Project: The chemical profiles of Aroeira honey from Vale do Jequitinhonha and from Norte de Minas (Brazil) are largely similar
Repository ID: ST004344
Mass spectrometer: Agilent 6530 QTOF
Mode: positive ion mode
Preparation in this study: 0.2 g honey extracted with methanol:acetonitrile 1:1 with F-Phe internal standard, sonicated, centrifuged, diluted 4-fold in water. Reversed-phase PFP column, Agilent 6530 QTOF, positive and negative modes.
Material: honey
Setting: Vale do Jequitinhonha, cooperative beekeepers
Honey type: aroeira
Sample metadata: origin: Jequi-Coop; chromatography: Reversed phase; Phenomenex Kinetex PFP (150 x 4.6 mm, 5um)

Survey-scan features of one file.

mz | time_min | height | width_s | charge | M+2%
144.101 | 11.23 | 1.2e3 | 19 | - | -
307.112 | 11.23 | 9.5e2 | 9 | - | -
299.142 | 11.24 | 2.3e3 | 3 | - | -
261.130 | 11.24 | 1.4e3 | 10 | - | -
268.064 | 11.24 | 1.2e3 | 9 | - | -
308.090 | 11.25 | 1.2e3 | 6 | - | -
205.087 | 11.25 | 1.1e3 | 4 | - | -
255.084 | 11.25 | 1.0e3 | 8 | - | -
144.044 | 11.26 | 3.1e3 | 6 | 1 | -
164.929 | 11.26 | 1.1e3 | 7 | - | -
120.953 | 11.26 | 1.0e3 | 15 | - | -
118.064 | 11.27 | 3.3e3 | 6 | - | -
132.102 | 11.27 | 1.3e3 | 6 | - | -
162.112 | 11.27 | 1.1e3 | 7 | - | -
237.108 | 11.27 | 1.1e3 | 6 | - | -
403.191 | 11.27 | 1.0e3 | 3 | - | -
335.144 | 11.27 | 9.7e2 | 9 | - | -
223.094 | 11.28 | 1.2e3 | 8 | - | -
215.126 | 11.28 | 1.2e3 | 10 | - | -
245.078 | 11.28 | 2.4e3 | 7 | - | -
239.124 | 11.28 | 1.9e3 | 9 | - | -
375.161 | 11.28 | 9.4e2 | 6 | - | -
204.889 | 11.28 | 9.3e2 | 13 | - | -
253.102 | 11.29 | 2.0e3 | 4 | - | -
122.129 | 11.29 | 1.3e3 | 9 | - | -
133.063 | 11.29 | 1.0e3 | 10 | - | -
137.965 | 11.29 | 9.9e2 | 11 | - | -
205.083 | 11.29 | 9.5e2 | 2 | - | -
109.101 | 11.30 | 3.4e3 | 12 | - | -
397.151 | 11.30 | 2.3e3 | 3 | - | -
363.116 | 11.30 | 1.4e3 | 12 | - | -
253.105 | 11.30 | 1.4e3 | 8 | - | -
128.950 | 11.30 | 1.4e3 | 16 | - | -
195.097 | 11.30 | 1.3e3 | 3 | - | -
373.183 | 11.30 | 1.2e3 | 6 | - | -
186.093 | 11.30 | 1.1e3 | 4 | - | -
243.120 | 11.31 | 1.2e3 | 14 | - | -
167.036 | 11.31 | 1.1e3 | 14 | - | -
200.108 | 11.31 | 1.0e3 | 6 | - | -
237.111 | 11.31 | 9.7e2 | 4 | - | -
268.095 | 11.31 | 9.4e2 | 6 | - | -
254.079 | 11.32 | 3.2e3 | 4 | - | -
446.170 | 11.32 | 1.9e3 | 8 | - | -
305.154 | 11.32 | 1.4e3 | 17 | - | -
143.062 | 11.32 | 1.2e3 | 8 | - | -
163.118 | 11.32 | 1.1e3 | 4 | - | -
211.133 | 11.32 | 1.1e3 | 8 | - | -
267.119 | 11.33 | 3.3e3 | 6 | - | -
299.108 | 11.33 | 1.8e3 | 7 | - | -
114.092 | 11.33 | 1.3e3 | 6 | - | -
227.127 | 11.33 | 1.1e3 | 5 | - | -
186.146 | 11.33 | 1.4e3 | 3 | - | -
265.023 | 11.33 | 1.4e3 | 5 | - | -
151.073 | 11.33 | 9.8e2 | 4 | - | -
277.071 | 11.33 | 9.3e2 | 6 | - | -
150.126 | 11.34 | 1.8e3 | 11 | - | -
109.074 | 11.34 | 1.8e3 | 3 | - | -
350.103 | 11.34 | 1.6e3 | 27 | - | -
343.142 | 11.34 | 1.5e3 | 4 | - | -
279.163 | 11.34 | 1.1e3 | 7 | - | -
446.798 | 11.34 | 1.1e3 | 75 | - | -
300.085 | 11.34 | 9.3e2 | 4 | - | -
271.152 | 11.35 | 1.8e3 | 8 | - | -
141.090 | 11.35 | 1.2e3 | 7 | - | -
388.192 | 11.35 | 1.2e3 | 3 | - | -
362.191 | 11.36 | 3.5e3 | 5 | 2 | -
701.395 | 11.36 | 1.3e3 | 4 | - | -
207.030 | 11.36 | 1.2e3 | 13 | - | -
317.120 | 11.36 | 1.2e3 | 11 | - | -
170.995 | 11.36 | 9.4e2 | 11 | - | -
370.172 | 11.37 | 1.6e3 | 3 | - | -
332.140 | 11.37 | 1.4e3 | 6 | - | -
389.164 | 11.37 | 1.3e3 | 8 | - | -
139.110 | 11.37 | 1.1e3 | 8 | - | -
420.202 | 11.38 | 1.4e3 | 6 | - | -
287.145 | 11.38 | 1.2e3 | 7 | - | -
417.206 | 11.38 | 1.0e3 | 3 | - | -
162.111 | 11.38 | 9.6e2 | 4 | - | -
273.170 | 11.38 | 1.7e3 | 19 | - | -
352.098 | 11.38 | 1.4e3 | 14 | - | -
138.100 | 11.38 | 1.1e3 | 14 | - | -
373.175 | 11.38 | 9.9e2 | 4 | - | -
193.016 | 11.39 | 2.4e3 | 5 | - | -
363.111 | 11.39 | 2.2e3 | 9 | - | -
367.141 | 11.39 | 2.1e3 | 5 | - | -
365.106 | 11.39 | 2.1e3 | 12 | - | -
191.001 | 11.39 | 1.7e3 | 5 | - | -
347.166 | 11.39 | 1.6e3 | 6 | - | -
109.069 | 11.39 | 1.6e3 | 4 | - | -
271.087 | 11.39 | 1.6e3 | 7 | - | -
393.144 | 11.39 | 1.5e3 | 7 | - | -
249.071 | 11.39 | 1.5e3 | 4 | - | -
179.105 | 11.39 | 1.2e3 | 8 | - | -
403.129 | 11.39 | 1.1e3 | 7 | - | -
222.023 | 11.39 | 1.0e3 | 4 | - | -
336.108 | 11.39 | 9.2e2 | 6 | - | -
597.308 | 11.40 | 3.3e3 | 4 | 1 | -
329.169 | 11.40 | 3.2e3 | 28 | - | -
108.056 | 11.40 | 3.2e3 | 5 | - | -
163.006 | 11.40 | 2.5e3 | 4 | - | -
427.101 | 11.40 | 2.3e3 | 11 | - | -
221.068 | 11.40 | 2.2e3 | 5 | - | -
236.047 | 11.40 | 2.1e3 | 4 | - | -
220.027 | 11.40 | 1.9e3 | 5 | - | -
389.115 | 11.40 | 1.8e3 | 3 | - | -
483.167 | 11.40 | 1.8e3 | 5 | - | -
393.189 | 11.40 | 1.8e3 | 6 | - | -
107.049 | 11.40 | 1.7e3 | 5 | - | -
240.995 | 11.40 | 1.6e3 | 5 | - | -
455.033 | 11.40 | 1.4e3 | 3 | - | -
252.060 | 11.40 | 1.4e3 | 4 | - | -
575.091 | 11.40 | 1.3e3 | 3 | - | -
247.085 | 11.40 | 1.3e3 | 4 | - | -
250.072 | 11.40 | 1.3e3 | 4 | - | -
117.989 | 11.40 | 1.3e3 | 6 | - | -
106.040 | 11.40 | 1.2e3 | 3 | - | -
245.112 | 11.40 | 1.2e3 | 5 | - | -
149.115 | 11.40 | 1.1e3 | 14 | - | -
130.064 | 11.41 | 3.5e3 | 5 | - | -
387.052 | 11.41 | 3.4e3 | 3 | - | -
264.054 | 11.41 | 3.3e3 | 5 | - | -
225.016 | 11.41 | 3.2e3 | 4 | - | -
210.968 | 11.41 | 2.9e3 | 4 | - | -
177.992 | 11.41 | 2.4e3 | 5 | - | -
217.034 | 11.41 | 2.3e3 | 4 | - | -
178.999 | 11.41 | 2.1e3 | 4 | - | -
376.147 | 11.41 | 1.7e3 | 3 | - | -
559.119 | 11.41 | 1.7e3 | 3 | - | -
237.039 | 11.41 | 1.7e3 | 4 | - | -
271.111 | 11.41 | 1.4e3 | 3 | - | -
309.125 | 11.41 | 1.4e3 | 11 | - | -
227.013 | 11.41 | 1.4e3 | 4 | - | -
110.069 | 11.41 | 1.3e3 | 18 | - | -
261.125 | 11.41 | 1.2e3 | 5 | - | -
324.976 | 11.41 | 1.2e3 | 4 | - | -
226.018 | 11.41 | 1.1e3 | 4 | - | -
161.026 | 11.41 | 9.8e2 | 5 | - | -
218.031 | 11.41 | 9.7e2 | 4 | - | -
385.081 | 11.42 | 2.1e3 | 5 | - | -
209.004 | 11.42 | 1.4e3 | 4 | - | -
211.061 | 11.42 | 1.3e3 | 4 | - | -
223.061 | 11.42 | 1.3e3 | 8 | - | -
321.124 | 11.42 | 1.3e3 | 5 | - | -
233.073 | 11.42 | 1.3e3 | 5 | - | -
369.104 | 11.42 | 1.2e3 | 4 | - | -
320.117 | 11.42 | 1.1e3 | 5 | - | -
194.119 | 11.42 | 1.1e3 | 7 | - | -
281.100 | 11.42 | 1.1e3 | 7 | - | -
408.153 | 11.42 | 1.0e3 | 3 | - | -
409.149 | 11.42 | 1.0e3 | 7 | - | -
417.198 | 11.42 | 9.9e2 | 6 | - | -
451.022 | 11.42 | 9.9e2 | 3 | - | -
237.077 | 11.42 | 9.6e2 | 7 | - | -
315.155 | 11.43 | 2.5e3 | 13 | - | -
331.107 | 11.43 | 2.4e3 | 4 | - | -
265.036 | 11.43 | 2.3e3 | 5 | - | -
262.975 | 11.43 | 1.7e3 | 6 | - | -
240.991 | 11.43 | 1.7e3 | 4 | - | -
149.095 | 11.43 | 1.2e3 | 8 | - | -
135.116 | 11.43 | 1.1e3 | 16 | - | -
253.105 | 11.43 | 1.1e3 | 5 | - | -
321.094 | 11.43 | 1.1e3 | 4 | - | -
287.012 | 11.43 | 1.1e3 | 3 | - | -
349.181 | 11.43 | 1.0e3 | 8 | - | -
311.143 | 11.43 | 1.0e3 | 10 | - | -
309.095 | 11.43 | 9.7e2 | 4 | - | -
336.102 | 11.43 | 9.5e2 | 5 | - | -
137.962 | 11.43 | 9.4e2 | 9 | - | -
488.268 | 11.44 | 2.2e3 | 4 | - | -
372.168 | 11.44 | 1.7e3 | 5 | - | -
254.113 | 11.44 | 1.4e3 | 5 | - | -
281.041 | 11.44 | 1.2e3 | 5 | - | -
263.084 | 11.44 | 1.2e3 | 6 | - | -
211.129 | 11.44 | 9.9e2 | 6 | - | -
126.966 | 11.44 | 1.2e3 | 9 | - | -
332.138 | 11.45 | 1.6e3 | 11 | - | -
207.029 | 11.45 | 1.5e3 | 2 | - | -
133.098 | 11.45 | 1.1e3 | 10 | - | -
204.004 | 11.45 | 1.0e3 | 2 | - | -
317.197 | 11.45 | 9.5e2 | 8 | - | -
247.129 | 11.46 | 3.6e3 | 6 | - | -
174.091 | 11.46 | 1.9e3 | 6 | - | -
261.131 | 11.46 | 1.6e3 | 7 | - | -
207.136 | 11.46 | 1.4e3 | 4 | - | -
151.110 | 11.46 | 1.4e3 | 7 | - | -
170.996 | 11.46 | 1.0e3 | 8 | - | -
273.166 | 11.47 | 2.3e3 | 5 | - | -
137.095 | 11.47 | 1.6e3 | 11 | - | -
104.107 | 11.47 | 1.0e3 | 28 | - | -
163.072 | 11.48 | 1.8e3 | 4 | - | -
391.281 | 11.48 | 1.2e3 | 5 | - | -
305.156 | 11.48 | 1.0e3 | 4 | - | -
230.011 | 11.49 | 2.8e3 | 5 | - | -
163.112 | 11.49 | 9.4e2 | 4 | - | -
144.043 | 11.49 | 3.4e3 | 4 | - | -
186.146 | 11.49 | 1.2e3 | 6 | - | -
270.087 | 11.49 | 1.2e3 | 4 | - | -
441.799 | 11.49 | 1.2e3 | 11 | - | -
317.191 | 11.49 | 1.0e3 | 8 | - | -
217.107 | 11.50 | 1.1e3 | 13 | - | -
